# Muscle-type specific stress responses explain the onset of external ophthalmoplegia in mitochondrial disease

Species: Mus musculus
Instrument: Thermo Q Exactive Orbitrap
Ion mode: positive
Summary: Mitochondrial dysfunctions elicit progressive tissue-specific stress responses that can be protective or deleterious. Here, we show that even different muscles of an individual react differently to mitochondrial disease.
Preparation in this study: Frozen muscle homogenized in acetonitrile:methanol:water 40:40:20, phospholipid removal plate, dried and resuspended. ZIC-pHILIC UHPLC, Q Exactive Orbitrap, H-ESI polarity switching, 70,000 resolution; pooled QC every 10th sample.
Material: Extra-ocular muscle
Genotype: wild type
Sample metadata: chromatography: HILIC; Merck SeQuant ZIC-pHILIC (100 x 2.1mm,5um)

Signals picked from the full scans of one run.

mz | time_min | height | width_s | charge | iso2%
173.081 | 19.24 | 1.5e5 | 30 | - | -
177.958 | 19.24 | 1.3e5 | 64 | - | -
275.934 | 19.24 | 1.1e5 | 150 | - | -
212.085 | 19.24 | 1.1e5 | 48 | - | -
205.004 | 19.24 | 1.0e5 | 190 | - | -
114.066 | 19.26 | 2.0e6 | 25 | - | -
104.071 | 19.26 | 1.5e6 | 25 | - | -
118.082 | 19.26 | 1.1e5 | 27 | - | -
139.018 | 19.34 | 1.4e6 | 17 | - | -
123.040 | 19.34 | 1.1e6 | 123 | - | -
221.017 | 19.34 | 9.8e4 | 269 | - | -
114.066 | 19.42 | 1.9e6 | 8 | - | -
104.071 | 19.42 | 1.5e6 | 30 | - | -
137.071 | 19.42 | 7.4e5 | 14 | - | -
61.040 | 19.42 | 7.0e5 | 12 | - | -
83.060 | 19.42 | 5.3e5 | 32 | - | -
139.123 | 19.42 | 4.6e5 | 29 | - | -
148.097 | 19.42 | 3.3e5 | 129 | - | -
106.086 | 19.42 | 2.6e5 | 222 | - | -
58.065 | 19.42 | 1.9e5 | 6 | - | -
112.087 | 19.50 | 1.6e6 | 5 | - | -
58.065 | 19.52 | 1.9e5 | 21 | - | -
139.018 | 19.56 | 1.2e6 | 12 | - | -
118.082 | 19.58 | 1.1e5 | 26 | - | -
114.066 | 19.60 | 1.9e6 | 12 | - | -
61.040 | 19.66 | 7.0e5 | 31 | - | -
82.014 | 19.66 | 1.4e5 | 358 | - | -
112.087 | 19.70 | 1.5e6 | 13 | - | -
136.022 | 19.70 | 5.4e5 | 45 | - | -
132.077 | 19.72 | 1.6e6 | 5 | - | -
162.112 | 19.72 | 2.0e5 | 8 | - | -
204.123 | 19.72 | 1.8e5 | 5 | - | -
114.066 | 19.76 | 1.9e6 | 8 | - | -
139.018 | 19.76 | 1.3e6 | 10 | - | -
114.066 | 19.84 | 1.6e6 | 12 | - | -
139.018 | 19.84 | 1.4e6 | 24 | - | -
104.071 | 19.84 | 1.2e6 | 12 | - | -
197.017 | 19.84 | 1.5e5 | 138 | - | -
139.123 | 19.94 | 4.7e5 | 8 | - | -
58.065 | 19.98 | 1.8e5 | 8 | - | -
